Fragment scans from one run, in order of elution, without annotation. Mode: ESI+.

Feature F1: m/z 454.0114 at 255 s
331.1183(100.0)
211.0826(83.9)
261.1053(48.3)
340.1440(45.8)
117.9513(43.2)
291.9220(42.4)
107.8826(39.8)
232.9358(39.8)
168.0489(37.3)
170.8027(37.3)
217.0824(35.6)
435.2178(35.6)
212.0911(34.7)
117.9708(32.2)
255.1101(32.2)
156.0443(31.3)
231.0654(31.3)
213.0992(30.5)
210.9102(28.8)
149.0901(28.0)
183.0609(28.0)
301.1411(28.0)

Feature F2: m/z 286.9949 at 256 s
179.0331(100.0)
135.0444(81.4)
123.0423(72.0)
180.0329(23.0)
239.1029(19.5)
133.0664(17.3)
138.9970(16.7)
151.0334(16.4)
213.0638(13.8)
95.0551(13.5)
107.0507(13.5)
218.0864(13.5)
211.0576(13.2)
150.0285(12.9)
179.2010(12.9)
201.0532(12.3)
244.9860(12.3)
146.9809(12.0)
152.0009(11.6)
189.0932(10.7)
108.9332(10.1)
165.0207(9.4)

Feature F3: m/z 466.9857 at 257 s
146.0582(100.0)
174.0598(50.3)
243.0180(39.9)
274.1118(39.2)
203.0846(37.1)
271.0030(37.1)
120.0464(32.9)
202.0492(32.9)
132.0421(31.5)
347.0760(30.8)
173.0600(29.4)
190.8186(29.4)
329.9943(29.4)
147.0654(28.7)
264.8427(28.7)
285.1269(28.7)
191.0606(28.0)
226.9931(28.0)
339.0656(27.3)
112.9581(26.6)
175.0609(26.6)
243.9124(26.6)

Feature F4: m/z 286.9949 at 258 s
179.0329(100.0)
123.0437(45.0)
135.0418(38.4)
107.0494(24.1)
180.0325(16.6)
150.0351(15.2)
245.0795(14.9)
95.0463(14.6)
121.0692(14.3)
136.0608(13.8)
146.0534(13.5)
153.8913(12.9)
193.0465(12.9)
197.0826(12.0)
134.0670(10.6)
199.0995(10.6)
247.0682(10.3)
132.9654(9.7)
160.0274(9.5)
260.9959(9.5)
181.0360(9.2)
114.9552(8.9)

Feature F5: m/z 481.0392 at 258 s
213.0983(100.0)
214.1007(42.1)
456.6892(39.5)
266.0230(34.2)
194.0017(30.9)
248.0484(30.9)
462.9972(30.9)
361.0518(29.6)
227.0837(28.9)
289.0995(28.9)
344.0976(28.9)
229.0638(28.3)
201.0673(27.0)
437.1755(27.0)
271.1478(26.3)
413.2592(26.3)
215.0812(25.7)
212.9383(25.0)
180.0466(24.3)
269.1354(24.3)
186.9726(23.7)
173.0784(23.0)

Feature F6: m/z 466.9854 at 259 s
274.1031(100.0)
191.0659(82.7)
145.0617(40.6)
377.0095(40.6)
187.0842(39.8)
160.0893(36.8)
377.0366(36.8)
234.8778(36.1)
354.1418(36.1)
248.0878(33.8)
146.0594(33.1)
164.0582(31.6)
174.0958(31.6)
203.0685(31.6)
344.7071(30.8)
174.0559(30.1)
233.0664(30.1)
346.7906(30.1)
148.0397(29.3)
286.0855(29.3)
192.0710(27.8)
175.0688(27.1)

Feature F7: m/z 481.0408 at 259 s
213.0982(100.0)
274.7015(57.3)
452.2087(55.2)
119.0628(54.2)
160.0888(53.1)
474.8923(53.1)
389.0334(52.1)
132.0604(50.0)
214.1132(44.8)
231.8950(44.8)
291.0248(44.8)
274.1015(42.7)
291.0908(42.7)
144.0447(39.6)
401.1704(39.6)
463.2155(38.5)
325.2498(37.5)
328.7661(37.5)
360.0087(37.5)
391.2112(37.5)
406.9835(37.5)
241.8188(36.4)

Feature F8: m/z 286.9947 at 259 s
179.0350(100.0)
135.0428(80.4)
123.0449(20.5)
180.0396(19.0)
150.0282(14.9)
134.0762(11.4)
97.0554(11.0)
107.0480(10.6)
120.0617(9.9)
136.0399(9.7)
156.0592(9.7)
95.8786(9.5)
132.9608(9.5)
137.0190(9.5)
109.0683(9.1)
134.9094(9.1)
151.0405(9.1)
213.0460(9.1)
268.1959(9.1)
95.0463(8.8)
213.0196(8.6)
160.9149(7.3)

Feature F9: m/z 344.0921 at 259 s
160.0862(100.0)
271.1502(42.6)
185.1309(31.1)
195.1955(22.4)
272.1542(21.5)
135.0806(16.3)
143.0575(15.4)
100.0725(15.1)
119.0558(15.1)
161.1018(14.7)
306.0688(14.4)
142.1257(14.1)
311.1244(14.1)
130.1257(13.8)
132.0581(13.5)
225.9780(13.5)
128.8439(12.8)
228.1426(12.5)
160.1156(12.2)
179.0305(12.2)
161.0847(11.9)
273.1632(11.5)

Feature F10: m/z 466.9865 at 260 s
274.1053(100.0)
146.0577(70.7)
174.0527(55.8)
191.0713(47.7)
275.1067(39.6)
295.9243(31.0)
132.0444(30.5)
129.0564(29.3)
160.0501(28.7)
361.0593(28.7)
119.0880(28.1)
249.0838(28.1)
290.0478(28.1)
120.0486(27.6)
280.1847(27.6)
268.9885(27.0)
370.1927(27.0)
202.0450(25.9)
142.9527(24.7)
192.0728(24.7)
301.0322(24.7)
124.8762(23.6)

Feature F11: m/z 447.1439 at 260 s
241.8807(100.0)
204.9127(82.5)
301.0132(79.0)
221.0947(73.7)
325.0525(71.9)
331.2029(71.9)
444.0525(71.9)
273.1401(70.2)
228.1189(68.4)
289.1401(68.4)
217.0911(66.7)
158.0596(63.2)
162.9994(61.4)
246.9368(59.7)
387.1201(56.2)
308.9027(54.4)
278.0367(52.7)
254.9733(49.1)
260.0932(49.1)
228.9433(43.9)
323.2250(40.4)
298.0131(38.6)

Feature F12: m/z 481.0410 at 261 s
213.0998(100.0)
187.7845(22.3)
308.2805(21.5)
265.9614(21.1)
310.8437(20.7)
268.0069(20.2)
382.8870(19.8)
272.1587(19.4)
214.1045(18.6)
133.0618(17.8)
148.8180(16.9)
291.0788(16.9)
301.1583(16.9)
264.0142(16.5)
473.3843(16.5)
159.0345(15.7)
474.0601(15.7)
129.0699(15.3)
160.0857(15.3)
248.0860(15.3)
173.0600(14.9)
307.1946(14.9)

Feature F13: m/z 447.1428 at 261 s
343.0426(100.0)
362.3805(85.7)
213.0981(75.0)
139.0322(69.6)
263.9334(66.1)
344.0977(64.3)
174.8740(57.1)
422.0161(48.2)
201.0899(46.4)
238.9583(46.4)
355.6679(46.4)
360.7304(42.9)
161.0084(37.5)
156.8509(33.9)
442.8450(32.1)
302.1539(25.0)
433.0158(8.9)

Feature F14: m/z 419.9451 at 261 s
233.0755(100.0)
191.1159(95.6)
172.9603(82.3)
174.9547(82.3)
174.0872(80.5)
148.0744(62.8)
134.0670(45.1)
187.0815(45.1)
160.0733(44.2)
132.9723(41.6)
189.1042(39.8)
192.1240(38.1)
217.0938(38.1)
106.0711(37.2)
361.0556(34.5)
146.0630(33.6)
122.0654(32.7)
174.0118(32.7)
249.1122(31.0)
353.0565(31.0)
261.1471(30.1)
282.0835(30.1)

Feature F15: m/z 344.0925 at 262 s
160.0865(100.0)
271.1540(34.8)
161.0864(20.7)
112.0735(18.4)
174.0090(18.4)
163.1112(17.6)
164.0785(17.6)
133.0686(16.8)
245.0482(16.8)
148.9078(16.4)
114.1245(16.0)
178.0066(16.0)
228.1440(16.0)
136.0283(15.6)
119.0627(14.8)
182.9961(14.1)
136.1002(13.7)
185.1241(13.7)
157.1328(13.3)
106.8926(11.7)
272.1508(10.5)
223.2245(7.8)

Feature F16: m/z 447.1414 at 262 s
213.0990(100.0)
238.0964(64.2)
214.0973(56.7)
160.8139(47.0)
258.0736(41.8)
229.9019(41.0)
95.9819(35.8)
278.0332(35.1)
345.8830(35.1)
253.9573(33.6)
325.0416(32.8)
157.0752(31.3)
162.0428(30.6)
291.1198(30.6)
162.9816(29.1)
236.1636(28.4)
287.0591(28.4)
250.1718(27.6)
174.0747(26.9)
445.2693(26.9)
239.0974(25.4)
271.1798(23.1)

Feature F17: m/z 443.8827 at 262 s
213.0993(100.0)
238.0933(37.1)
214.0984(32.0)
217.1191(17.9)
228.9312(17.9)
175.1978(14.7)
236.9564(14.7)
216.1093(14.4)
210.8291(14.1)
215.1132(14.1)
327.3889(13.7)
390.0625(13.4)
422.2162(13.4)
176.0708(13.1)
212.9324(12.8)
308.0497(12.1)
141.0908(11.8)
156.9829(11.8)
186.9236(11.2)
343.0571(11.2)
172.9526(10.9)
176.9513(10.9)

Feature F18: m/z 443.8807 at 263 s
213.0985(100.0)
238.0964(52.5)
214.1015(22.2)
231.1105(12.5)
239.0999(11.0)
236.8766(10.8)
212.2388(10.3)
321.0208(10.3)
289.0993(10.1)
212.9265(9.9)
236.1543(9.7)
243.1233(8.4)
441.7981(8.4)
410.0445(8.0)
217.0851(7.8)
139.9182(7.7)
256.0994(7.7)
314.9908(7.7)
292.0407(7.3)
191.1100(7.1)
175.9810(6.9)
186.2004(6.9)

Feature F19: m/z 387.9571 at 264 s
191.1196(100.0)
148.0789(54.4)
160.0732(30.4)
138.9922(27.2)
132.0466(21.2)
233.0595(20.4)
222.9896(20.0)
130.1393(19.6)
192.1093(19.6)
189.1048(17.6)
158.0720(17.2)
289.0654(17.2)
140.9964(16.8)
257.0941(16.8)
290.0807(16.8)
216.1175(15.6)
172.9551(15.2)
148.1073(14.8)
192.1203(14.8)
307.0407(14.4)
158.0545(14.0)
174.0982(14.0)

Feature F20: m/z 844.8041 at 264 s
191.1163(100.0)
422.0441(45.2)
233.0754(27.0)
424.0440(18.1)
192.1194(17.0)
423.0562(17.0)
174.9505(13.4)
148.0741(12.3)
425.0496(9.5)
427.2900(9.4)
476.9413(9.1)
173.9617(8.8)
831.2677(8.0)
424.2387(7.7)
453.9750(7.7)
310.0824(7.5)
162.0884(7.2)
230.0920(7.2)
745.9530(7.2)
800.7724(7.2)
768.3292(7.0)
172.9568(6.9)

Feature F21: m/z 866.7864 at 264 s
213.0989(100.0)
238.0942(51.0)
444.0272(25.4)
214.1015(13.5)
446.0251(12.9)
447.0315(8.0)
448.0238(7.8)
445.0403(6.9)
231.1039(5.2)
442.4551(3.5)
216.1009(3.4)
447.5226(3.3)
374.1934(3.3)
110.0682(3.1)
113.9055(3.1)
582.9531(3.1)

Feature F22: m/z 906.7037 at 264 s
483.9627(100.0)
278.0324(69.8)
481.1924(69.8)
485.9709(61.0)
482.2011(56.6)
484.9725(47.2)
486.9802(40.1)
280.0339(31.9)
512.5458(28.0)
480.8045(27.5)
466.0309(26.4)
531.9665(26.4)
176.9116(25.8)
212.9526(25.3)
658.0176(25.3)
421.4435(24.7)
444.0411(24.7)
496.0052(24.7)
315.0155(24.2)
333.9721(24.2)
393.9438(24.2)
463.9779(23.6)

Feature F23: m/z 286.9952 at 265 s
179.0328(100.0)
123.0436(60.0)
135.0434(45.7)
107.0490(15.6)
180.0369(15.3)
151.0407(7.8)
95.0487(7.7)
124.0473(5.5)
111.0456(4.5)
133.0611(4.0)
95.0910(3.5)
122.9731(3.5)
121.9951(3.3)
226.9602(3.2)
199.0153(3.2)
200.0567(3.2)

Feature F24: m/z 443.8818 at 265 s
213.0997(100.0)
238.0941(44.8)
239.1020(12.8)
214.1012(10.7)
288.1679(10.6)
214.1053(8.9)
215.1051(8.7)
172.9489(8.6)
191.8648(8.2)
256.1093(7.1)
225.9927(7.0)
160.0753(6.9)
190.1045(6.9)
143.1456(6.3)
152.0599(6.3)
191.1845(6.2)
194.8288(6.2)
179.0359(6.1)
235.1189(6.1)
292.0479(5.9)
317.1354(5.8)
332.0730(5.8)

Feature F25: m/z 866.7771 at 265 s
213.0991(100.0)
444.0307(24.5)
238.0942(22.3)
446.0272(20.1)
214.1025(14.8)
445.0327(7.2)
448.0273(6.2)
215.1040(4.5)
447.0327(4.2)
239.0962(3.5)

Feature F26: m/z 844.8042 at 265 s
191.1175(100.0)
424.0457(30.6)
422.0475(30.4)
233.0757(19.6)
192.1230(15.1)
172.9566(8.7)
425.0535(8.1)
423.0763(7.4)
423.0444(7.3)
193.1200(7.1)
192.1461(5.4)
186.9237(4.9)
182.0578(4.8)
427.0336(4.7)
323.1321(4.6)
174.9492(4.4)
466.0343(4.2)
106.0957(4.1)
281.2352(4.1)
485.9987(4.0)
167.7935(3.9)
130.0668(3.8)

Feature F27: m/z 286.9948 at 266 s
179.0331(100.0)
123.0443(73.4)
135.0436(67.0)
107.0498(20.8)
95.0475(15.7)
124.0498(14.7)
180.0357(13.8)
109.0631(12.0)
151.0418(11.9)
98.0995(8.7)
163.0328(8.3)
132.0586(7.7)
150.0361(7.6)
161.0554(7.3)
178.0177(7.3)
213.0636(7.1)
169.0310(7.0)
133.0322(6.8)
111.0447(6.7)
137.0542(6.7)
189.0826(6.5)
108.0482(6.4)

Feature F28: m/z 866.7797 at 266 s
213.1005(100.0)
444.0321(24.7)
238.0963(17.5)
446.0294(14.3)
214.1016(11.4)
447.0356(4.5)
445.0386(4.3)
231.1080(4.2)
215.1008(3.6)
424.0431(3.4)

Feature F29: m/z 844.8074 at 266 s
191.1173(100.0)
422.0467(23.6)
424.0468(23.3)
172.9559(12.5)
192.1233(11.3)
233.0754(8.9)
426.0500(7.2)
140.8950(5.8)
426.0184(5.8)
120.0161(4.9)
193.1298(4.6)
98.8678(4.5)
296.7815(4.5)
470.4796(4.4)
425.0535(4.2)
158.0549(4.1)
112.0822(4.0)
421.2894(4.0)
108.9854(3.9)
148.0747(3.8)
425.0229(3.8)
234.0736(3.7)

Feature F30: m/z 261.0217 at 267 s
174.0921(100.0)
136.8632(69.1)
160.0753(48.0)
150.0347(44.7)
178.0177(38.2)
133.0506(37.4)
255.0564(37.4)
173.9595(36.6)
99.0005(35.8)
168.9223(35.8)
221.0034(35.8)
248.1303(35.8)
108.9854(32.5)
120.9818(32.5)
173.9858(32.5)
261.0189(32.5)
193.9882(31.7)
219.0107(31.7)
186.1004(30.9)
176.9442(29.3)
178.9936(29.3)
196.0282(28.5)

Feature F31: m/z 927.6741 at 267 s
408.0531(100.0)
925.9932(85.8)
410.0550(62.1)
925.9548(60.4)
238.0928(51.5)
213.1047(48.5)
924.9756(40.2)
204.0959(36.1)
239.0879(34.3)
505.9450(34.3)
633.1003(30.8)
176.0316(30.2)
520.9670(29.6)
451.9641(28.4)
923.9387(28.4)
446.0418(27.8)
508.9560(27.8)
690.8177(27.8)
358.3271(25.4)
402.9391(25.4)
376.9136(24.9)
422.0741(24.9)

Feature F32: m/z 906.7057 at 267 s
483.9632(100.0)
278.0375(89.5)
485.9701(66.9)
447.9837(58.9)
296.0409(54.8)
315.0128(49.2)
466.0049(42.7)
180.0175(41.1)
422.1272(40.3)
279.0533(37.9)
386.0595(37.9)
281.0410(36.3)
238.0827(35.5)
194.9652(34.7)
287.0833(34.7)
904.0144(34.7)
376.3767(33.9)
448.9861(33.9)
452.9887(32.3)
280.0353(30.6)
391.1924(30.6)
489.9648(30.6)

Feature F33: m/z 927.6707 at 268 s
409.0586(100.0)
408.0560(99.3)
410.0512(72.9)
213.1032(56.2)
924.9954(56.2)
925.9619(52.1)
446.0327(36.1)
382.0624(35.4)
544.9035(35.4)
211.0743(34.0)
380.0538(33.3)
530.9539(33.3)
469.9926(32.6)
444.0403(30.6)
634.1273(29.9)
144.9805(29.2)
373.7441(28.5)
411.0482(28.5)
467.9963(28.5)
282.7730(27.8)
466.0201(27.8)
575.9694(27.8)

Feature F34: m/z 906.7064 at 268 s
278.0336(100.0)
485.9637(97.8)
280.0363(63.3)
483.9680(50.2)
484.9722(29.1)
487.9619(28.0)
296.0468(25.8)
444.0319(23.6)
486.9696(23.6)
386.0682(21.1)
234.0614(20.7)
447.9964(20.7)
174.9532(20.4)
663.5653(19.6)
298.0429(18.9)
670.0925(18.2)
143.9208(17.8)
279.0470(17.5)
281.0315(17.5)
314.2079(17.5)
424.9822(17.5)
299.0472(17.1)

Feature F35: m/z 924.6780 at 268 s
922.0069(100.0)
923.0063(37.0)
213.1002(27.4)
408.0507(23.9)
677.9641(23.2)
789.9988(22.7)
789.9573(21.8)
238.0958(17.1)
217.1150(14.1)
360.1831(13.1)
259.9268(12.4)
503.9369(12.4)
735.9055(12.2)
524.9404(11.7)
211.0869(11.5)
548.9949(11.5)
565.9723(11.2)
652.1120(11.0)
846.6387(10.8)
175.9841(10.5)
445.0012(10.5)
236.9814(10.3)

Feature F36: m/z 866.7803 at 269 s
213.1001(100.0)
238.0953(21.9)
444.0298(20.5)
446.0282(16.7)
214.1021(14.1)
445.0327(6.1)
447.0299(3.6)

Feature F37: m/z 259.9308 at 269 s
160.0760(100.0)
216.1145(90.0)
174.9545(78.0)
222.0520(63.0)
108.0462(53.0)
146.0633(53.0)
176.9541(53.0)
158.0614(51.0)
112.0316(50.0)
117.0648(50.0)
109.0581(49.0)
97.9379(48.0)
165.9529(47.0)
245.9499(47.0)
233.0577(46.0)
97.9911(45.0)
233.0793(45.0)
151.9766(44.0)
155.0492(44.0)
253.0072(44.0)
146.9643(43.0)
229.9869(43.0)

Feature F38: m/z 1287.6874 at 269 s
213.1005(100.0)
444.0345(68.8)
446.0288(40.3)
214.1029(20.1)
445.0373(19.5)
448.0181(16.5)
447.0329(16.0)
239.1014(7.5)
481.9892(6.5)
447.9154(6.4)
410.0334(6.2)
363.9019(5.9)
178.8019(5.7)
926.9647(5.7)
443.3694(5.4)
468.0070(5.2)
635.1450(5.2)
238.0950(5.0)
368.3461(5.0)
281.9302(4.9)
191.1077(4.8)
521.0259(4.8)

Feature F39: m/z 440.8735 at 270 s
238.0969(100.0)
213.0999(74.2)
172.9599(30.4)
216.1097(28.9)
191.0728(23.3)
274.1037(18.0)
204.0817(16.8)
290.0300(16.8)
174.9453(15.8)
203.0690(15.5)
234.0584(15.5)
116.0463(15.2)
175.0748(14.9)
154.0693(14.6)
191.1146(14.3)
291.0218(14.3)
130.9993(14.0)
146.0648(14.0)
239.1002(14.0)
244.0869(14.0)
123.0792(13.7)
247.0029(13.7)

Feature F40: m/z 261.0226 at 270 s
174.9562(100.0)
245.0393(85.9)
160.0762(82.6)
172.9551(81.5)
162.0989(70.7)
174.0908(69.6)
233.0691(68.5)
108.9838(65.2)
172.9817(63.0)
209.9836(58.7)
109.0534(56.5)
109.9891(55.4)
146.0632(55.4)
233.0242(54.3)
219.9010(53.3)
222.2388(48.9)
229.9747(48.9)
138.0565(47.8)
117.9385(46.7)
191.1104(46.7)
248.9743(46.7)
161.0894(45.7)

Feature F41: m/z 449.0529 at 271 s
160.0861(100.0)
271.1577(27.3)
238.0914(14.4)
161.0891(9.7)
213.0964(8.3)
119.0596(7.5)
195.1180(6.7)
116.0527(6.1)
114.0035(6.0)
134.0764(5.8)
98.8797(5.7)
159.0748(5.5)
286.8741(5.5)
105.0427(5.4)
133.0850(5.2)
216.1043(5.2)
270.7970(5.1)
315.2105(5.1)
191.1131(5.0)
167.1270(4.8)
272.1563(4.7)
355.1992(4.7)

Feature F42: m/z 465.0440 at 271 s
140.1077(100.0)
239.0741(96.6)
217.0944(50.8)
310.1069(50.0)
191.1159(48.3)
178.0946(46.6)
199.1531(45.8)
283.1579(45.8)
194.1194(43.2)
96.0152(41.5)
166.1161(41.5)
197.1052(39.8)
189.0880(38.1)
397.9604(38.1)
307.0938(36.5)
265.0879(35.6)
272.1054(35.6)
312.1121(35.6)
228.1253(34.7)
409.0465(33.9)
301.1863(33.1)
405.1729(33.1)

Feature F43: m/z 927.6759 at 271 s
408.0573(100.0)
203.9679(41.1)
326.8999(38.7)
218.9163(37.9)
466.8816(37.9)
658.8923(37.1)
924.9880(36.3)
512.8038(35.5)
505.9453(33.9)
236.0202(33.1)
537.3705(33.1)
410.0467(31.4)
653.8596(31.4)
107.9654(30.6)
409.0529(30.6)
446.0092(30.6)
507.9455(30.6)
539.4117(29.8)
736.9043(29.8)
749.2633(29.8)
678.9933(29.0)
348.3272(27.4)

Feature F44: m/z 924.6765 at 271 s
922.0117(100.0)
923.0129(40.0)
408.0519(18.6)
789.9974(18.6)
677.9744(14.2)
536.8493(11.8)
526.0898(10.0)
647.7971(9.6)
380.0458(9.0)
503.9779(9.0)
565.9714(8.7)
359.9639(8.5)
678.9467(8.5)
370.9940(8.3)
175.9972(8.1)
525.9118(8.1)
206.8546(7.8)
755.8862(7.8)
846.0882(7.8)
277.9309(7.6)
679.9894(7.6)
319.9276(7.4)

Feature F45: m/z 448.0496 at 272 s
160.0869(100.0)
271.1551(25.5)
161.0871(13.9)
119.0594(7.2)
213.0972(6.7)
228.1481(4.9)
272.1526(3.5)
160.0173(3.0)

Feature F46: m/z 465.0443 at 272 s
239.0724(100.0)
265.0841(96.0)
310.1052(65.6)
404.1846(51.7)
168.1056(43.0)
199.1443(38.4)
209.0959(38.4)
190.9588(37.1)
237.0956(35.1)
140.1106(34.4)
125.0609(31.8)
194.9370(31.1)
234.7527(30.5)
138.1255(29.8)
232.9023(29.8)
367.1126(29.8)
165.0641(29.2)
194.1193(28.5)
304.9948(28.5)
463.3268(27.8)
120.0464(27.1)
138.1418(27.1)

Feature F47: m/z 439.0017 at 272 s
274.1058(100.0)
191.0700(55.0)
203.0741(53.6)
146.0595(35.5)
194.8481(28.4)
243.0676(28.4)
346.1385(26.1)
204.0813(25.1)
240.8664(25.1)
323.2285(25.1)
275.1404(24.6)
120.0432(22.8)
175.0819(21.8)
162.0961(21.3)
174.0522(21.3)
194.9120(21.3)
332.8603(21.3)
248.0884(20.8)
346.0904(20.8)
180.9021(20.4)
217.0817(19.9)
128.0566(19.4)

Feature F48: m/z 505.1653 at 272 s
336.2202(100.0)
262.9771(91.5)
172.9631(89.8)
352.0660(76.2)
483.2037(76.2)
316.9438(74.6)
255.1068(67.8)
356.8623(67.8)
221.1360(66.1)
261.1052(62.7)
464.9868(62.7)
247.0900(59.3)
391.1522(59.3)
393.2057(59.3)
477.9941(59.3)
409.7062(57.6)
442.8323(54.2)
384.8287(50.8)
271.1406(49.1)
300.9648(49.1)
390.0193(47.5)
440.8493(44.1)

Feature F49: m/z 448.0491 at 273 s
160.0850(100.0)
271.1481(30.3)
272.1636(15.2)
213.0940(11.0)
292.9595(9.8)
375.3027(9.5)
114.0903(7.8)
124.9961(7.8)
162.0806(7.8)
151.1504(6.8)
159.9592(6.5)
161.0860(6.5)
189.1366(6.2)
228.1437(6.2)
262.2671(6.0)
327.0218(6.0)
119.0616(5.8)
174.9500(5.8)
175.9095(5.8)
280.8976(5.7)
148.1339(4.7)
110.1140(4.5)

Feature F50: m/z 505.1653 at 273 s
342.4192(100.0)
344.9023(75.7)
164.9335(71.4)
311.1414(67.1)
326.0538(67.1)
323.9118(62.9)
299.0511(60.0)
331.2024(60.0)
344.4109(60.0)
458.9582(60.0)
313.1986(58.5)
180.0062(57.1)
159.0869(54.3)
235.0268(54.3)
298.9306(54.3)
345.0132(54.3)
400.8748(54.3)
444.8317(54.3)
98.0499(52.9)
394.0619(50.0)
231.8825(44.3)
385.8517(44.3)

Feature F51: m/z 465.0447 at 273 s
239.0672(100.0)
160.0808(67.7)
174.1007(62.4)
261.1177(60.2)
224.8746(55.9)
266.0863(50.5)
167.1282(46.2)
463.2704(46.2)
193.0627(45.2)
181.0625(44.1)
310.1067(44.1)
404.1833(44.1)
166.1225(43.0)
238.7979(43.0)
179.0781(41.9)
374.3471(41.9)
217.0996(40.9)
239.9464(39.8)
250.9307(39.8)
405.2085(39.8)
138.1323(38.7)
141.1142(37.6)

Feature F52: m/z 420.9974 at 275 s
191.1213(100.0)
299.2204(70.8)
174.9556(59.0)
233.0999(45.7)
259.0576(43.3)
149.0780(42.5)
146.0631(38.6)
173.9514(37.0)
149.1339(34.6)
174.0907(34.6)
183.0070(33.9)
158.0672(33.1)
233.0688(33.1)
282.9065(32.3)
232.9723(31.5)
192.1241(29.1)
199.0743(28.3)
221.0533(27.6)
286.9312(27.6)
131.9439(26.0)
337.1809(26.0)
172.9004(25.2)

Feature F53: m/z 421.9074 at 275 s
191.1179(100.0)
174.9515(76.8)
172.9593(66.9)
192.1172(62.9)
160.0788(41.1)
233.0760(41.1)
405.2630(32.4)
163.0046(28.5)
330.8555(26.5)
419.2451(26.5)
216.1129(25.8)
405.0186(23.8)
188.9537(22.5)
301.2171(22.5)
209.8335(21.9)
234.0702(20.5)
148.0743(17.9)
115.8511(14.6)
192.1599(10.6)
353.0939(9.9)
395.6882(9.3)
135.0806(7.9)

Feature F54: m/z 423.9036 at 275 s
174.0827(100.0)
192.1268(71.9)
172.9547(59.7)
191.1170(59.7)
146.0599(48.2)
213.0574(48.2)
104.0475(47.4)
174.9499(43.0)
119.0845(40.4)
226.8493(40.4)
132.0513(39.5)
301.8876(38.6)
160.0753(37.7)
130.9968(35.1)
170.0570(34.2)
422.2574(34.2)
133.0455(33.3)
148.0756(33.3)
172.0744(33.3)
382.9883(33.3)
422.2084(32.4)
233.0729(31.6)

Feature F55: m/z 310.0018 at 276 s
239.0729(100.0)
177.0680(47.2)
151.0553(30.3)
120.0923(29.2)
166.0758(28.7)
189.9235(27.5)
238.9430(27.5)
176.0598(27.0)
224.9826(24.7)
137.0229(24.2)
153.0672(23.0)
184.0802(22.5)
197.0743(21.9)
152.9447(20.8)
199.8107(20.8)
169.0618(20.2)
276.1154(19.7)
165.1103(19.1)
167.0854(19.1)
179.0333(18.5)
195.0928(17.4)
287.2179(15.7)

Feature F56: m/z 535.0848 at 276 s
160.0855(100.0)
271.1572(37.8)
166.0912(33.3)
454.8029(29.4)
266.9817(27.7)
225.0871(26.6)
211.1126(25.4)
412.0061(25.4)
247.1184(24.9)
254.9353(24.3)
335.0501(24.3)
255.9596(23.2)
257.1423(23.2)
341.8604(23.2)
455.3761(23.2)
184.0937(22.6)
225.8731(22.6)
446.8667(22.6)
328.8674(20.9)
172.0353(19.2)
356.9491(15.3)
295.1273(13.0)

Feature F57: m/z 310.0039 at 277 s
165.0667(100.0)
197.0621(41.6)
181.0654(40.7)
190.0522(29.2)
138.0249(26.8)
195.0770(23.9)
239.0690(23.9)
158.0896(23.4)
123.8862(21.5)
152.0629(21.5)
178.0764(21.1)
169.0564(20.1)
103.0489(19.6)
279.9880(19.1)
127.8832(18.7)
140.9844(18.7)
137.0236(18.2)
183.0819(17.2)
141.0340(16.7)
177.0741(16.7)
194.0654(16.3)
240.0703(16.3)

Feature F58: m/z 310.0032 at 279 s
239.0689(100.0)
183.0788(14.6)
177.0675(14.1)
240.0711(13.7)
155.0839(10.8)
141.0673(10.6)
176.0592(9.5)
136.9748(7.3)
165.0725(7.1)
193.0703(6.7)
258.0432(6.3)
128.0613(6.2)
153.0654(6.2)
152.0589(6.1)
157.8796(5.8)
239.0323(5.5)
178.0812(5.3)
171.0734(5.1)
245.0609(5.0)
137.0231(4.9)
211.0809(4.9)
134.9743(4.6)

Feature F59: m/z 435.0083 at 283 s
130.0650(100.0)
170.0600(83.4)
188.0688(52.3)
158.0849(41.0)
171.0915(40.7)
144.0788(34.8)
146.0609(28.6)
191.0710(26.3)
389.1465(25.6)
159.0879(24.1)
118.0661(23.1)
142.0653(21.4)
132.0817(20.8)
157.0741(17.6)
203.0688(17.5)
185.0703(17.4)
156.0790(15.0)
172.0887(12.9)
175.0728(12.5)
183.0921(12.5)
131.0693(12.3)
192.0735(12.3)

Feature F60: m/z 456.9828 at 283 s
271.0546(100.0)
289.0724(70.2)
181.0727(59.7)
278.2159(42.1)
302.1902(42.1)
390.1476(41.2)
144.0853(40.4)
251.1834(40.4)
200.0920(39.5)
197.0435(38.6)
186.0240(37.7)
148.0722(36.8)
162.0860(36.0)
236.1086(36.0)
304.8548(36.0)
401.0309(34.2)
198.0477(33.3)
258.8813(33.3)
316.8062(33.3)
429.1025(31.6)
224.1533(30.7)
131.0651(29.8)

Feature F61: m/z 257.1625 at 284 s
133.0204(100.0)
142.0256(96.2)
248.0828(88.6)
124.0139(60.9)
154.9572(56.2)
236.8829(56.2)
191.0693(50.5)
192.0839(48.6)
208.0267(46.7)
96.9828(43.8)
170.0595(43.8)
243.0459(41.9)
163.0325(40.9)
244.0336(40.9)
162.0621(40.0)
218.9307(40.0)
144.0783(39.0)
233.0876(39.0)
249.0085(39.0)
128.9998(38.1)
130.0690(38.1)
190.0580(38.1)

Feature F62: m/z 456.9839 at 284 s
181.0751(100.0)
271.0571(65.7)
389.1435(39.5)
390.1563(34.8)
170.0557(34.3)
302.1843(32.6)
183.0717(24.9)
191.0835(24.9)
118.0703(24.0)
248.0830(23.6)
146.0583(23.2)
388.1096(23.2)
159.0647(22.7)
182.0569(22.7)
239.0476(22.7)
154.0617(22.3)
272.0727(21.5)
198.0422(21.0)
160.0747(20.6)
185.0726(20.6)
186.0187(20.6)
197.0408(20.2)

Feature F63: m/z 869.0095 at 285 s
389.1486(100.0)
390.1515(47.5)
435.1528(33.9)
188.0716(33.2)
130.0654(32.5)
159.0918(17.3)
436.1550(13.4)
248.0950(13.0)
182.0578(11.1)
479.1199(11.1)
391.1377(9.5)
144.0796(9.1)
171.0655(8.0)
437.1685(7.8)
481.1326(7.5)
184.0754(7.3)
202.1102(6.9)
183.0878(6.7)
94.9901(6.2)
371.1341(6.2)
143.0718(5.7)
145.0833(5.7)

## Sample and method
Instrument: maXis
This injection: method: Bruker maXis qTOF, positive ESI, C18 reversed phase LC-MS/MS; run type: standard; material: natural product library compound MLS001075745
Dataset: NIH Natural Products Library
